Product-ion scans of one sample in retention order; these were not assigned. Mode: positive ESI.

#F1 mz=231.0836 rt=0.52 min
#MZ,Abund
80.0602,6
84.0816,10
85.8766,5
89.0568,5
101.0626,6
106.0535,5
109.0250,7
112.9973,5
125.1365,8
126.0827,5
132.1028,8
133.0571,6
134.0304,6
134.0569,6
137.0620,5
139.0779,5
145.0493,6
148.0159,9
150.1269,7
152.0760,7
153.0953,5
157.0649,7
168.0255,6
168.0665,5
175.0292,7
181.0728,9
184.0492,8
184.1207,5
186.1479,5
187.0439,7
187.0864,5
188.1215,14
189.0794,9
203.0515,9
207.0151,5
231.0831,100

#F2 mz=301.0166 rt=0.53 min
#MZ,Abund
84.0798,6
107.0529,5
124.1195,3
158.1552,4
161.0679,4
162.0763,5
171.0559,3
174.0401,5
184.0730,8
185.0824,12
185.1289,4
186.0875,27
191.0891,5
202.1102,6
204.0317,7
205.0425,7
206.0302,3
213.0431,4
219.0495,5
221.0609,100
222.0596,7
222.1342,4
223.0564,17
233.0396,5
242.1208,6
245.0944,4
250.1080,4
253.0807,7
265.0728,7
265.1067,4
272.0245,5
281.0726,5
282.1172,4
283.0838,7
299.1234,5
301.0166,24

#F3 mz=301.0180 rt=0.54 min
#MZ,Abund
95.0872,6
97.1102,5
107.0585,3
113.0555,3
124.0712,5
125.0773,4
133.0632,4
140.0431,5
155.0687,8
156.9791,4
170.0631,4
174.0928,5
179.1785,4
181.0524,4
183.0766,4
185.0793,13
186.0896,34
187.0929,8
198.0751,4
202.1072,6
204.0298,8
219.0446,8
220.0458,4
221.0591,100
222.0620,18
223.0542,13
226.0557,4
254.9966,4
258.0889,5
269.1488,5
282.1354,5
283.1736,6
288.0333,4
299.0743,5
299.1567,7
301.0208,20

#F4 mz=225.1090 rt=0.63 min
#MZ,Abund
82.0653,7
87.0508,7
95.0471,7
111.0426,7
114.1061,6
122.0254,6
122.0974,6
126.0539,11
127.0330,8
134.0303,5
136.9358,7
139.0405,7
141.0920,5
147.0078,6
150.0662,7
154.0569,8
160.0499,8
161.0282,6
161.0602,13
162.0868,4
163.1062,11
178.0878,17
178.1207,5
179.0925,5
185.0070,5
187.0815,5
191.0302,12
201.0578,7
204.0748,8
206.0664,8
207.0865,5
207.1142,5
219.0490,7
221.0160,5
223.0578,5
225.1100,100

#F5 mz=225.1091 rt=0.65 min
#MZ,Abund
109.0655,15
110.0584,6
111.0415,16
112.0347,8
114.1016,12
119.0829,16
124.0772,7
126.0923,8
132.0946,10
132.9568,11
135.0449,7
138.0723,11
138.0965,7
141.0921,5
152.0738,7
160.0375,9
166.0849,7
171.0124,6
178.0798,12
179.0654,5
179.1231,10
181.0461,6
181.1506,7
185.0948,7
186.0674,8
188.0754,6
195.9677,7
201.0176,11
206.0750,30
207.0962,6
207.1225,6
208.1328,14
217.0662,9
219.0418,6
225.1103,100

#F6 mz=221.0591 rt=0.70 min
#MZ,Abund
81.0349,7
109.0663,6
111.0449,14
120.0795,6
125.0621,10
133.0798,8
138.0269,7
149.1001,7
151.0352,10
163.0892,7
164.0796,7
168.0700,6
169.0185,5
176.1049,9
181.0481,7
185.0805,53
185.1206,9
186.0901,51
187.0942,21
188.1102,10
202.0892,7
204.0310,7
205.0944,7
205.9963,5
221.0565,100

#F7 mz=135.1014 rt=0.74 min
#MZ,Abund
88.0732,5
89.0611,100
117.0941,21
135.0990,50

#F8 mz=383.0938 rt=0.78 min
#MZ,Abund
99.0522,9
145.0488,6
153.0936,5
154.0883,8
165.0530,7
176.0878,6
183.1013,13
185.0438,8
191.0474,7
205.1032,6
206.0832,5
213.1122,5
215.0630,6
216.0409,7
217.0075,5
221.0356,8
222.0716,10
222.1155,8
223.0477,5
225.1082,10
226.1109,8
238.9014,7
250.9623,5
252.0925,8
253.1006,6
254.0625,10
261.0780,7
285.0679,6
289.1217,5
318.1335,5
319.0796,6
322.9818,5
350.1540,5
366.1112,7
369.1240,5
383.0985,100

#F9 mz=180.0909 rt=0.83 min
#MZ,Abund
95.0479,7
97.1013,7
99.0449,5
100.0347,7
105.0640,5
109.0444,9
121.0345,6
123.0456,9
125.0876,14
127.0520,20
135.0576,8
143.1048,8
144.0260,7
144.0601,9
144.1054,6
151.0694,6
152.0013,8
152.0584,8
153.0351,5
155.0477,10
158.0779,9
159.0262,5
162.0869,19
163.0266,6
163.0696,5
170.0818,7
171.0876,100
173.0501,6
174.0401,6
177.9151,12
180.0884,94

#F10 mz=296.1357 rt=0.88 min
#MZ,Abund
114.0248,5
115.0373,6
125.0950,5
127.0337,5
139.0476,6
141.0807,5
145.0452,5
149.0233,6
150.0482,4
167.0418,7
167.0674,9
172.0888,7
176.0825,4
180.0905,5
181.0802,8
183.0589,5
183.0986,100
184.0999,9
207.0534,7
215.0629,5
217.0835,10
217.1092,5
227.0859,5
229.0502,5
235.1197,5
236.1286,8
258.1169,4
268.0001,8
271.0043,5
277.1363,5
278.0988,7
280.0991,5
281.1127,5
285.0498,7
286.8687,5
290.1655,6

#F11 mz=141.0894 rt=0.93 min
#MZ,Abund
80.0618,4
81.0653,3
83.0481,4
84.9529,4
85.0657,11
89.0254,4
90.9502,6
97.0645,100
97.0997,3
97.9892,3
100.0360,5
107.0865,10
109.0404,10
111.0946,4
113.0379,4
113.0943,6
114.0893,3
117.0354,4
117.9774,4
118.0460,21
122.0257,3
123.0279,4
123.0715,4
125.0969,12
126.0440,5
127.0508,29
128.9571,2
131.0580,4
141.0904,67

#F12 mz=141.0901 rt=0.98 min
#MZ,Abund
83.0838,4
85.0651,4
94.0812,6
95.0506,4
95.0863,7
97.0285,3
97.0647,100
100.0362,4
107.0163,3
107.0964,4
109.0428,7
113.0987,7
116.0026,5
116.9545,3
117.0443,4
118.0466,16
119.0477,6
122.0584,4
123.0834,5
125.0246,4
125.0984,5
126.0271,3
127.0376,3
127.0515,4
130.0574,8
132.0644,5
141.0916,40

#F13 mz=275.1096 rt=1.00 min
#MZ,Abund
91.0561,12
116.9861,6
117.0550,7
130.0492,7
143.0845,8
150.0822,11
151.0750,8
159.9743,6
163.0288,12
165.0869,6
171.0653,8
174.9953,9
175.1174,11
183.0991,6
184.0885,5
205.0376,6
215.0514,5
217.0922,7
223.1228,9
225.0666,7
228.1146,7
229.1230,7
231.2153,7
233.1611,6
255.0467,9
257.1100,7
258.1087,14
259.1012,7
259.1260,10
263.0406,6
275.1100,100

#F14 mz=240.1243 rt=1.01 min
#MZ,Abund
85.0545,11
85.1026,8
89.0607,61
91.0763,6
95.0849,6
97.0667,7
113.0211,5
119.0356,8
121.0370,8
121.0665,5
133.0849,100
137.0172,7
140.0368,10
146.0580,12
151.0348,9
151.0902,10
153.0701,8
161.1004,5
169.0514,8
171.1070,9
177.1125,7
181.0861,12
182.1267,7
184.1004,7
192.1154,6
195.1101,6
196.1360,8
218.0447,24
219.0203,7
220.0217,5
221.0816,7
223.0948,8
223.1268,5
224.0547,6
224.1308,11
233.0318,8

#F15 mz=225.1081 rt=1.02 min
#MZ,Abund
107.0782,5
111.0456,5
111.0758,4
113.0529,4
131.9756,4
134.0572,5
151.0357,4
155.0696,5
166.0715,6
183.0218,7
189.0095,6
189.1390,5
200.9728,5
203.0708,9
205.0095,4
207.1012,5
209.1556,4
225.1119,100

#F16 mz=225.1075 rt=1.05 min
#MZ,Abund
95.0860,51
127.1159,47
133.1024,32
134.0677,49
135.0817,37
135.1222,49
139.0783,32
149.0968,42
153.0973,29
163.0397,41
164.1111,39
166.9998,47
177.0084,42
185.0378,32
198.9719,34
202.9665,31
204.0923,44
206.1488,58
207.0999,100
209.0799,39
209.1577,73
216.0581,49
218.0941,44

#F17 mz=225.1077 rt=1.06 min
#MZ,Abund
95.0482,6
112.0017,6
121.0643,6
123.0776,8
125.0212,5
125.0915,6
128.0198,6
134.0296,6
137.0221,5
144.9598,5
149.0599,4
149.0941,7
151.0914,4
151.1115,6
157.0832,6
166.1204,5
167.0719,4
168.0601,6
178.1342,5
179.0701,5
189.1247,9
190.0538,6
190.1282,5
191.0269,4
191.1034,7
207.0984,5
207.1361,6
209.0467,4
209.1111,5
209.1386,5
215.0678,4
219.0471,5
225.1106,100

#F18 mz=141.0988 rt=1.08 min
#MZ,Abund
81.0708,14
86.0949,5
95.0869,19
96.0812,5
97.0661,100
97.9915,4
101.0333,6
112.0439,5
112.0756,5
113.0939,18
117.0377,14
118.0456,14
123.0793,13
125.0973,8
126.0448,11
127.0368,6
135.0450,7

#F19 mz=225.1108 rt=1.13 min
#MZ,Abund
85.0617,2
99.0802,2
109.0567,2
119.0884,2
122.0674,2
122.0979,3
122.9151,2
123.0393,3
127.1107,3
134.0845,2
139.0295,3
139.1114,3
147.1138,2
148.1123,2
151.0366,3
151.0704,3
163.0263,3
163.0757,2
164.0706,2
165.0947,2
167.0694,4
170.0899,2
175.0875,3
180.0665,2
182.0416,3
189.1291,2
201.0517,2
206.0798,2
207.1072,5
207.1379,2
208.0716,3
209.0661,4
209.1482,4
215.0538,3
223.0943,4
225.1098,100

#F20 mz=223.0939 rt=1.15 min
#MZ,Abund
97.0644,4
108.0869,4
136.9346,4
137.0716,6
141.9585,3
145.0993,3
146.0506,3
147.0791,4
151.0896,3
154.9404,3
159.1141,5
162.0857,3
163.1127,4
167.0285,3
177.0918,4
177.9510,4
179.0226,4
179.1020,4
181.1450,5
186.9924,3
205.0839,3
206.0465,4
207.1021,4
213.9761,4
220.0758,5
223.0955,100

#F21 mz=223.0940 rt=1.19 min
#MZ,Abund
83.0356,2
91.0552,2
98.9771,2
124.0873,2
137.0949,2
138.0545,2
143.1125,2
149.0129,2
156.9795,2
162.8504,3
165.0540,1
177.1379,2
178.1287,2
179.0641,2
182.0594,2
183.0832,3
186.0745,3
187.0726,2
189.9773,1
204.0615,2
206.0751,2
207.0941,3
213.0897,2
221.0784,2
223.0955,100

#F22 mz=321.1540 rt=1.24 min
#MZ,Abund
123.0783,6
133.0977,10
137.0371,9
147.1441,7
156.1396,8
165.0899,6
167.0311,7
167.1041,5
176.1047,6
181.0994,8
185.0641,15
190.1402,10
193.1307,7
195.0336,9
197.1111,12
213.1558,10
219.1214,10
223.0295,5
227.0261,7
233.1160,8
236.1394,8
239.0618,8
242.0839,7
244.1294,5
249.0560,9
276.1710,7
303.0613,7
303.1388,56
303.2961,7
315.1156,5
319.1401,27
321.1528,100

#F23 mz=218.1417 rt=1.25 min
#MZ,Abund
84.9567,8
87.0461,6
95.0458,5
98.9876,6
123.0819,10
124.0892,10
125.0482,6
129.0851,6
137.0986,9
155.1104,16
156.1195,10
181.0845,15
182.0871,7
183.0990,100
184.1010,10
185.1163,6
200.0606,5
201.0620,11
203.0819,5

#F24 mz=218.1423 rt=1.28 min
#MZ,Abund
83.0869,5
86.9765,5
99.0439,12
107.0827,3
122.1074,5
129.0932,5
137.0937,3
139.0809,9
141.0577,3
141.0928,4
155.1039,4
165.0861,4
165.1435,4
167.1040,11
174.0484,5
179.0356,3
182.0842,4
183.1015,100
184.0996,12
185.1131,8
189.0210,5
191.0699,5
195.0048,3
199.0986,3
200.0891,3
201.1155,10
207.0511,6

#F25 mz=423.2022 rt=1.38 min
#MZ,Abund
139.0472,5
163.0108,3
164.0762,2
178.0168,2
183.1005,3
185.1120,2
205.1050,2
217.0729,5
223.0934,100
224.0973,5
225.1091,43
226.1178,2
273.0659,3
291.0426,2
291.0862,11
322.1484,2
327.0121,3
343.0429,2
370.1414,2
378.1389,3
406.1957,2
418.8459,2

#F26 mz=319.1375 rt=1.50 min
#MZ,Abund
83.0834,6
86.0944,6
97.1014,14
142.0850,6
155.0368,6
155.1061,7
159.0744,6
159.1400,6
160.9528,8
165.0887,7
166.1108,11
176.1000,6
177.9510,7
179.0367,6
185.0940,5
187.0985,7
199.1075,6
201.0517,7
209.0143,5
210.0703,6
215.0043,6
216.1190,6
218.0634,11
225.0735,6
242.1379,5
255.0536,8
259.1024,7
261.1246,10
279.9986,5
283.1528,6
300.1946,8
303.1004,8
303.1322,16
317.2110,11
319.1382,100

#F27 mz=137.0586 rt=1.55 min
#MZ,Abund
81.9998,8
88.0229,6
95.0482,13
97.9920,5
118.0269,7
119.0485,7
125.0536,7
137.0592,100

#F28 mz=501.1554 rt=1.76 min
#MZ,Abund
91.0560,2
122.0364,3
137.0587,15
163.0742,2
181.1249,2
190.0605,2
192.0354,3
199.0911,3
209.0872,3
216.1359,2
219.0919,2
235.0904,3
241.1328,3
251.1195,3
253.0669,2
255.1389,3
257.1322,3
269.1104,4
272.1003,3
275.0688,3
279.1466,2
281.1029,3
282.1497,3
283.1423,4
300.0951,3
303.0894,4
337.0855,2
345.1019,3
358.1392,2
363.1109,2
404.0842,3
418.1378,3
424.2455,3
438.2232,2
487.5648,3
501.1582,100

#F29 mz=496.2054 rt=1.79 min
#MZ,Abund
103.0550,5
137.0647,8
145.0486,5
153.0456,5
159.0750,6
168.0802,5
170.0590,7
170.0816,5
179.0380,6
185.0806,100
186.0843,10
202.9612,5
205.0837,5
225.0990,7
233.0708,5
239.0418,5
241.1089,8
249.0748,7
255.1317,13
265.1042,5
271.1441,7
279.1139,5
281.1056,9
281.1341,5
283.1416,5
284.1505,7
290.1192,8
291.0895,6
293.0391,5
311.0923,8
324.1115,6
342.0612,5
360.1413,6
367.1387,5
401.1544,7
477.2519,5

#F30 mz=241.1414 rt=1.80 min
#MZ,Abund
95.0509,7
108.0207,5
118.0642,7
123.1180,15
125.0958,12
133.0921,5
137.0776,5
147.0767,10
149.0533,7
150.0966,5
158.9953,6
167.1128,8
181.0534,9
199.0684,6
210.0720,11
223.0625,5
223.0794,6
224.1263,7
224.1586,5
228.0445,5
241.1393,100
